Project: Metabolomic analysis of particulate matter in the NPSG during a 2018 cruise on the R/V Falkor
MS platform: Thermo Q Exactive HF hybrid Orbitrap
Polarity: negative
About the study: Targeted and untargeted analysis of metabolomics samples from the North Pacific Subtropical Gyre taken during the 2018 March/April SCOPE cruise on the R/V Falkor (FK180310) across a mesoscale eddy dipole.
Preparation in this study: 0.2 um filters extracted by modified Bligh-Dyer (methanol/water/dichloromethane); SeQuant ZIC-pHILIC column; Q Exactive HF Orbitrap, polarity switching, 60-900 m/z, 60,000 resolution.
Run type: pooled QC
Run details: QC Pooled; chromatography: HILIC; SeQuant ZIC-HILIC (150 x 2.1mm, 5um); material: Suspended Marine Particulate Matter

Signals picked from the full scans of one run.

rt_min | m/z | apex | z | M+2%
5.89 | 194.905 | 1.3e5 | - | -
5.89 | 61.008 | 1.1e5 | - | -
5.89 | 301.166 | 1.0e5 | - | -
5.91 | 60.870 | 5.6e5 | - | -
5.91 | 506.832 | 1.2e5 | - | -
5.91 | 329.161 | 1.1e5 | - | -
5.91 | 165.019 | 9.4e4 | - | -
5.92 | 60.957 | 2.7e5 | - | -
5.92 | 162.041 | 1.1e5 | - | -
5.92 | 347.886 | 9.6e4 | - | -
5.94 | 203.092 | 4.1e5 | - | -
5.94 | 136.076 | 2.5e5 | - | -
5.94 | 261.135 | 1.5e5 | - | -
5.94 | 146.024 | 9.7e4 | - | -
5.96 | 115.075 | 4.1e5 | - | -
5.96 | 245.139 | 1.5e5 | - | -
5.97 | 124.001 | 1.5e5 | - | -
5.97 | 231.124 | 1.3e5 | - | -
5.99 | 214.080 | 8.1e4 | - | -
6.00 | 60.870 | 5.1e5 | - | -
6.00 | 285.135 | 1.2e5 | - | -
6.00 | 205.159 | 9.0e4 | - | -
6.00 | 250.921 | 8.4e4 | - | -
6.02 | 367.882 | 8.9e4 | - | -
6.03 | 389.183 | 1.0e5 | - | -
6.05 | 60.967 | 6.9e5 | - | -
6.05 | 194.905 | 1.2e5 | - | -
6.05 | 117.091 | 1.0e5 | - | -
6.05 | 260.122 | 1.0e5 | - | -
6.06 | 92.024 | 4.6e5 | - | -
6.06 | 163.062 | 3.0e5 | - | -
6.06 | 61.003 | 2.8e5 | - | -
6.06 | 60.957 | 2.0e5 | - | -
6.06 | 95.024 | 1.5e5 | - | -
6.06 | 261.098 | 1.2e5 | - | -
6.06 | 347.886 | 1.1e5 | - | -
6.06 | 78.918 | 1.1e5 | - | -
6.06 | 286.923 | 1.0e5 | - | -
6.08 | 151.062 | 2.2e5 | - | -
6.08 | 227.340 | 2.0e5 | - | -
6.08 | 166.050 | 1.2e5 | - | -
6.08 | 313.130 | 8.4e4 | - | -
6.09 | 199.097 | 1.3e5 | - | -
6.09 | 206.937 | 9.2e4 | - | -
6.12 | 231.087 | 3.3e5 | - | -
6.12 | 60.974 | 1.9e5 | - | -
6.12 | 139.016 | 1.7e5 | - | -
6.12 | 214.080 | 1.2e5 | - | -
6.12 | 290.133 | 1.2e5 | - | -
6.12 | 303.903 | 1.0e5 | - | -
6.12 | 100.039 | 8.4e4 | - | -
6.14 | 61.036 | 2.8e5 | - | -
6.14 | 157.015 | 1.2e5 | - | -
6.14 | 336.328 | 1.1e5 | - | -
6.16 | 356.885 | 1.6e5 | - | -
6.16 | 151.039 | 1.1e5 | - | -
6.16 | 122.060 | 9.4e4 | - | -
6.17 | 335.172 | 2.1e5 | - | -
6.17 | 301.166 | 1.1e5 | - | -
6.19 | 61.027 | 2.5e5 | - | -
6.19 | 124.051 | 2.0e5 | - | -
6.19 | 235.082 | 1.2e5 | - | -
6.19 | 154.946 | 1.2e5 | - | -
6.19 | 247.082 | 9.8e4 | - | -
6.20 | 61.017 | 5.6e5 | - | -
6.20 | 61.005 | 1.3e5 | - | -
6.20 | 389.871 | 1.3e5 | - | -
6.22 | 138.066 | 2.3e5 | - | -
6.22 | 111.044 | 1.4e5 | - | -
6.22 | 409.867 | 1.3e5 | - | -
6.22 | 124.001 | 1.2e5 | - | -
6.22 | 249.098 | 8.8e4 | - | -
6.22 | 205.159 | 7.8e4 | - | -
6.23 | 126.997 | 4.4e5 | - | -
6.23 | 287.114 | 1.7e5 | - | -
6.23 | 185.045 | 9.9e4 | - | -
6.25 | 135.970 | 4.1e5 | - | -
6.25 | 127.039 | 3.4e5 | - | -
6.25 | 278.133 | 1.2e5 | - | -
6.25 | 352.895 | 1.2e5 | - | -
6.25 | 206.937 | 1.0e5 | - | -
6.26 | 161.081 | 6.0e5 | - | -
6.26 | 61.009 | 1.3e5 | - | -
6.26 | 299.150 | 1.1e5 | - | -
6.26 | 378.874 | 9.7e4 | - | -
6.28 | 60.870 | 5.3e5 | - | -
6.28 | 128.034 | 5.2e5 | - | -
6.28 | 336.328 | 1.3e5 | - | -
6.28 | 134.960 | 9.0e4 | - | -
6.28 | 277.166 | 8.0e4 | - | -
6.31 | 61.009 | 1.8e5 | - | -
6.31 | 133.051 | 1.7e5 | - | -
6.31 | 122.035 | 1.3e5 | - | -
6.32 | 120.056 | 5.1e5 | - | -
6.32 | 105.045 | 4.2e5 | - | -
6.32 | 130.040 | 4.2e5 | - | -
6.32 | 118.040 | 4.2e5 | - | -
6.32 | 131.035 | 3.5e5 | - | -
6.32 | 121.051 | 3.1e5 | - | -
6.32 | 134.035 | 2.6e5 | - | -
6.32 | 186.078 | 2.1e5 | - | -
6.32 | 162.066 | 1.9e5 | - | -
6.32 | 144.056 | 1.8e5 | - | -
6.32 | 198.078 | 1.4e5 | - | -
6.32 | 116.024 | 1.3e5 | - | -
6.34 | 60.967 | 4.9e5 | - | -
6.34 | 136.051 | 2.9e5 | - | -
6.34 | 61.027 | 2.8e5 | - | -
6.34 | 175.061 | 2.4e5 | - | -
6.34 | 136.039 | 1.8e5 | - | -
6.34 | 217.072 | 1.6e5 | - | -
6.34 | 181.958 | 1.3e5 | - | -
6.34 | 213.073 | 1.1e5 | - | -
6.35 | 65.013 | 3.9e5 | - | -
6.35 | 150.066 | 3.2e5 | - | -
6.35 | 147.066 | 2.0e5 | - | -
6.35 | 66.009 | 1.9e5 | - | -
6.35 | 189.113 | 8.7e4 | - | -
6.37 | 363.166 | 1.2e5 | - | -
6.38 | 115.039 | 1.9e5 | - | -
6.38 | 303.903 | 1.5e5 | - | -
6.38 | 61.005 | 1.2e5 | - | -
6.40 | 229.108 | 1.7e5 | - | -
6.40 | 268.925 | 1.5e5 | - | -
6.40 | 83.049 | 1.5e5 | - | -
6.40 | 345.156 | 1.1e5 | - | -
6.40 | 243.160 | 6.9e4 | - | -
6.41 | 127.039 | 3.6e5 | - | -
6.41 | 121.028 | 1.5e5 | - | -
6.41 | 331.140 | 8.6e4 | - | -
6.43 | 301.130 | 1.1e5 | - | -
6.44 | 373.187 | 1.3e5 | - | -
6.44 | 261.098 | 1.2e5 | - | -
6.44 | 301.166 | 9.8e4 | - | -
6.48 | 356.885 | 1.2e5 | - | -
6.48 | 61.037 | 1.2e5 | - | -
6.49 | 60.869 | 5.5e5 | - | -
6.49 | 203.056 | 1.6e5 | - | -
6.49 | 157.086 | 1.2e5 | - | -
6.52 | 61.010 | 1.6e5 | - | -
6.52 | 227.092 | 1.3e5 | - | -
6.54 | 219.087 | 4.0e5 | - | -
6.55 | 120.056 | 4.9e5 | - | -
6.55 | 131.035 | 4.7e5 | - | -
6.55 | 130.040 | 4.5e5 | - | -
6.55 | 105.045 | 4.4e5 | - | -
6.55 | 171.067 | 4.1e5 | - | -
6.55 | 157.051 | 3.9e5 | - | -
6.55 | 118.040 | 3.8e5 | - | -
6.55 | 133.051 | 2.4e5 | - | -
6.55 | 144.056 | 1.6e5 | - | -
6.55 | 122.035 | 1.3e5 | - | -
6.55 | 95.024 | 1.2e5 | - | -
6.55 | 146.071 | 1.2e5 | - | -
6.55 | 286.923 | 9.7e4 | - | -
6.55 | 99.019 | 8.7e4 | - | -
6.57 | 227.338 | 1.2e5 | - | -
6.58 | 60.967 | 6.4e5 | - | -
6.58 | 214.080 | 8.0e4 | - | -
6.60 | 166.054 | 5.2e5 | - | -
6.60 | 268.925 | 1.0e5 | - | -
6.61 | 61.027 | 3.3e5 | - | -
6.61 | 245.139 | 1.5e5 | - | -
6.61 | 194.905 | 1.3e5 | - | -
6.61 | 293.176 | 1.2e5 | - | -
6.61 | 124.001 | 1.0e5 | - | -
6.61 | 119.034 | 1.0e5 | - | -
6.61 | 124.998 | 9.8e4 | - | -
6.63 | 60.870 | 6.0e5 | - | -
6.66 | 133.015 | 2.3e5 | - | -
6.66 | 307.140 | 2.0e5 | - | -
6.66 | 61.009 | 1.7e5 | - | -
6.66 | 391.198 | 1.6e5 | - | -
6.66 | 278.133 | 1.2e5 | - | -
6.67 | 101.034 | 1.4e5 | - | -
6.69 | 61.027 | 2.3e5 | - | -
6.69 | 175.021 | 1.7e5 | - | -
6.69 | 212.016 | 1.6e5 | - | -
6.69 | 373.187 | 8.6e4 | - | -
6.71 | 172.023 | 5.0e5 | - | -
6.71 | 75.008 | 1.9e5 | - | -
6.71 | 277.166 | 8.6e4 | - | -
6.72 | 111.019 | 1.1e5 | - | -
6.74 | 151.045 | 1.7e5 | - | -
6.74 | 220.179 | 1.0e5 | - | -
6.74 | 157.086 | 1.0e5 | - | -
6.77 | 134.960 | 1.4e5 | - | -
6.77 | 108.019 | 1.0e5 | - | -
6.77 | 151.039 | 9.9e4 | - | -
6.78 | 61.009 | 1.8e5 | - | -
6.78 | 293.176 | 1.1e5 | - | -
6.80 | 60.870 | 5.8e5 | - | -
6.80 | 168.004 | 1.8e5 | - | -
6.80 | 235.082 | 1.3e5 | - | -
6.80 | 137.035 | 1.1e5 | - | -
6.80 | 227.092 | 9.6e4 | - | -
6.80 | 336.328 | 8.6e4 | - | -
6.81 | 418.867 | 6.9e5 | - | -
6.81 | 560.876 | 6.8e5 | - | -
6.81 | 352.894 | 6.2e5 | - | -
6.81 | 378.874 | 5.3e5 | - | -
6.81 | 339.904 | 5.1e5 | - | -
6.81 | 206.937 | 4.0e5 | - | -
6.81 | 303.903 | 3.4e5 | - | -
6.81 | 156.942 | 2.5e5 | - | -
6.81 | 172.976 | 2.3e5 | - | -
6.81 | 356.885 | 2.0e5 | - | -
6.81 | 123.901 | 2.0e5 | - | -
6.81 | 154.947 | 1.5e5 | - | -
6.81 | 125.034 | 1.3e5 | - | -
6.81 | 227.201 | 1.2e5 | - | -
6.83 | 214.080 | 8.5e4 | - | -
6.84 | 137.940 | 1.1e5 | - | -
6.84 | 105.935 | 1.0e5 | - | -
6.86 | 247.119 | 1.5e5 | - | -
6.86 | 117.055 | 1.1e5 | - | -
6.86 | 329.161 | 7.4e4 | - | -
6.87 | 136.051 | 3.1e5 | - | -
6.87 | 114.019 | 1.7e5 | - | -
6.87 | 83.049 | 1.6e5 | - | -
6.87 | 102.055 | 1.1e5 | - | -
6.87 | 126.997 | 8.6e4 | - | -
6.87 | 206.075 | 7.2e4 | - | -
6.89 | 120.056 | 4.0e5 | - | -
6.89 | 227.129 | 1.4e5 | - | -
6.89 | 150.055 | 9.6e4 | - | -
6.90 | 61.002 | 3.7e5 | - | -
6.90 | 85.028 | 2.7e5 | - | -
6.90 | 124.998 | 1.1e5 | - | -
6.92 | 263.114 | 2.3e5 | - | -
6.92 | 247.082 | 9.2e4 | - | -
6.93 | 60.974 | 1.9e5 | - | -
6.93 | 61.028 | 1.5e5 | - | -
6.95 | 129.055 | 5.0e5 | - | -
6.95 | 68.013 | 4.8e5 | - | -
6.95 | 65.997 | 3.9e5 | - | -
6.95 | 133.051 | 2.4e5 | - | -
6.95 | 199.134 | 1.2e5 | - | -
6.95 | 127.075 | 7.4e4 | - | -
6.96 | 217.071 | 1.7e5 | - | -
6.96 | 101.034 | 1.4e5 | - | -
6.98 | 233.103 | 3.0e5 | - | -
6.98 | 134.071 | 1.5e5 | - | -
6.99 | 60.974 | 1.5e5 | - | -
6.99 | 119.034 | 1.3e5 | - | -
6.99 | 61.011 | 1.2e5 | - | -
7.01 | 161.045 | 2.8e5 | - | -
7.01 | 151.025 | 2.0e5 | - | -
7.01 | 305.124 | 1.9e5 | - | -
7.01 | 165.019 | 1.6e5 | - | -
7.01 | 96.987 | 1.1e5 | - | -
7.01 | 157.015 | 9.6e4 | - | -
7.01 | 398.870 | 9.1e4 | - | -
7.03 | 129.018 | 3.2e5 | - | -
7.03 | 142.962 | 1.8e5 | - | -
7.03 | 116.071 | 1.4e5 | - | -
7.04 | 60.870 | 6.4e5 | - | -
7.04 | 82.029 | 4.3e5 | - | -
7.04 | 177.076 | 4.2e5 | - | -
7.04 | 65.013 | 3.0e5 | - | -
7.04 | 273.098 | 1.9e5 | - | -
7.04 | 100.039 | 1.3e5 | - | -
7.04 | 375.203 | 9.3e4 | - | -
7.04 | 191.056 | 7.0e4 | - | -
7.06 | 173.045 | 6.1e5 | - | -
7.06 | 120.056 | 5.3e5 | - | -
7.06 | 131.035 | 4.9e5 | - | -
7.06 | 130.040 | 4.8e5 | - | -
7.06 | 148.051 | 4.8e5 | - | -
7.06 | 92.024 | 4.7e5 | - | -
7.06 | 186.078 | 3.1e5 | - | -
7.06 | 122.035 | 2.9e5 | - | -
7.06 | 66.009 | 2.7e5 | - | -
7.06 | 107.024 | 2.6e5 | - | -
7.06 | 147.066 | 2.6e5 | - | -
7.06 | 95.024 | 2.3e5 | - | -
7.06 | 111.055 | 2.3e5 | - | -
7.06 | 173.082 | 2.0e5 | - | -
7.06 | 191.092 | 1.9e5 | - | -
7.06 | 111.019 | 1.3e5 | - | -
7.06 | 111.044 | 1.2e5 | - | -
7.07 | 172.957 | 2.7e5 | - | -
7.07 | 187.061 | 2.1e5 | - | -
7.07 | 331.177 | 1.4e5 | - | -
7.07 | 261.098 | 1.1e5 | - | -
7.09 | 61.002 | 5.1e5 | - | -
7.10 | 87.008 | 4.1e5 | - | -
7.10 | 249.098 | 1.2e5 | - | -
7.10 | 331.140 | 1.1e5 | - | -
7.12 | 163.062 | 3.5e5 | - | -
7.12 | 61.009 | 2.0e5 | - | -
7.12 | 229.144 | 1.6e5 | - | -
7.12 | 99.019 | 1.4e5 | - | -
7.12 | 199.061 | 8.6e4 | - | -
7.16 | 124.121 | 2.0e5 | - | -
7.16 | 275.150 | 1.3e5 | - | -
7.16 | 245.140 | 1.1e5 | - | -
7.16 | 206.937 | 1.0e5 | - | -
7.18 | 166.050 | 9.8e4 | - | -
7.20 | 81.045 | 3.0e5 | - | -
7.21 | 61.027 | 2.9e5 | - | -
7.21 | 89.023 | 1.4e5 | - | -
7.21 | 117.055 | 1.2e5 | - | -
7.23 | 199.097 | 1.3e5 | - | -
7.23 | 60.016 | 1.3e5 | - | -
7.23 | 111.044 | 9.3e4 | - | -
7.24 | 61.114 | 6.7e5 | - | -
7.24 | 60.870 | 6.6e5 | - | -
7.27 | 155.001 | 2.2e5 | - | -
7.27 | 119.034 | 1.1e5 | - | -
7.30 | 299.685 | 4.2e5 | - | -
7.30 | 302.683 | 9.9e4 | - | -
7.32 | 169.849 | 4.5e5 | - | -
7.33 | 61.002 | 5.3e5 | - | -
7.33 | 213.073 | 1.1e5 | - | -
7.35 | 113.060 | 1.3e5 | - | -
7.35 | 117.091 | 1.0e5 | - | -
7.38 | 180.841 | 2.7e5 | - | -
7.38 | 140.977 | 1.2e5 | - | -
7.40 | 61.036 | 2.3e5 | - | -
7.41 | 61.027 | 3.1e5 | - | -
7.41 | 114.055 | 1.4e5 | - | -
7.44 | 394.818 | 1.8e5 | - | -
7.47 | 61.017 | 7.0e5 | - | -
7.49 | 61.017 | 3.4e5 | - | -
7.49 | 227.342 | 2.3e5 | - | -
7.49 | 118.910 | 1.8e5 | - | -
7.49 | 101.034 | 1.3e5 | - | -
7.49 | 128.034 | 1.1e5 | - | -
7.50 | 65.013 | 2.2e5 | - | -
7.50 | 184.968 | 2.0e5 | - | -
7.50 | 141.965 | 1.8e5 | - | -
7.50 | 185.154 | 1.4e5 | - | -
7.50 | 182.955 | 1.3e5 | - | -
7.52 | 120.056 | 5.8e5 | - | -
7.52 | 105.045 | 5.6e5 | - | -
7.52 | 136.051 | 5.6e5 | - | -
7.52 | 254.882 | 5.5e5 | - | -
7.52 | 82.040 | 4.8e5 | - | -
7.52 | 123.055 | 4.7e5 | - | -
7.52 | 150.066 | 4.6e5 | - | -
7.52 | 82.029 | 4.5e5 | - | -
7.52 | 157.051 | 4.3e5 | - | -
7.52 | 131.035 | 4.3e5 | - | -
7.52 | 134.035 | 4.2e5 | - | -
7.52 | 163.062 | 4.0e5 | - | -
7.52 | 121.051 | 4.0e5 | - | -
7.52 | 148.051 | 4.0e5 | - | -
7.52 | 171.067 | 3.8e5 | - | -
7.52 | 107.024 | 3.1e5 | - | -
7.52 | 186.078 | 3.0e5 | - | -
7.52 | 122.035 | 3.0e5 | - | -
7.52 | 124.051 | 2.8e5 | - | -
7.52 | 110.035 | 2.7e5 | - | -
7.52 | 147.066 | 2.1e5 | - | -
7.52 | 304.681 | 2.0e5 | - | -
7.52 | 98.024 | 1.8e5 | - | -
7.52 | 158.844 | 1.7e5 | - | -
7.52 | 134.960 | 1.5e5 | - | -
7.52 | 302.683 | 1.4e5 | - | -
7.52 | 260.741 | 1.2e5 | - | -
7.52 | 249.098 | 1.2e5 | - | -
7.53 | 262.739 | 4.8e5 | - | -
7.53 | 264.737 | 4.5e5 | - | -
7.53 | 390.822 | 3.3e5 | - | -
7.53 | 178.843 | 2.5e5 | - | -
7.53 | 162.840 | 1.9e5 | - | -
7.53 | 120.908 | 1.5e5 | - | -
7.55 | 75.993 | 5.3e5 | - | -
7.55 | 266.734 | 2.0e5 | - | -
7.55 | 307.678 | 1.5e5 | - | -
7.55 | 78.905 | 1.1e5 | - | -
7.56 | 252.884 | 5.1e5 | - | -
7.56 | 286.731 | 1.3e5 | - | -
7.56 | 332.860 | 1.3e5 | - | -
7.56 | 80.929 | 1.2e5 | - | -
7.58 | 224.763 | 4.7e5 | - | -
7.58 | 227.337 | 2.4e5 | - | -
7.58 | 235.119 | 9.8e4 | - | -
7.59 | 61.036 | 2.2e5 | - | -
7.61 | 82.040 | 4.0e5 | - | -
7.61 | 148.051 | 3.9e5 | - | -
7.61 | 65.997 | 3.4e5 | - | -
7.61 | 167.851 | 3.2e5 | - | -
7.61 | 96.911 | 2.8e5 | - | -
7.61 | 94.913 | 2.5e5 | - | -
7.61 | 113.060 | 1.3e5 | - | -
7.62 | 201.113 | 2.4e5 | - | -
7.62 | 220.767 | 2.2e5 | - | -
7.62 | 60.974 | 1.9e5 | - | -
7.62 | 171.847 | 1.6e5 | - | -
7.66 | 60.870 | 5.9e5 | - | -
7.66 | 136.076 | 1.3e5 | - | -
7.66 | 143.920 | 9.3e4 | - | -
7.67 | 392.820 | 4.8e5 | - | -
7.67 | 137.940 | 9.3e4 | - | -
7.69 | 90.970 | 6.6e5 | - | -
7.69 | 114.935 | 4.5e5 | - | -
7.69 | 60.979 | 1.4e5 | - | -
7.69 | 129.091 | 1.3e5 | - | -
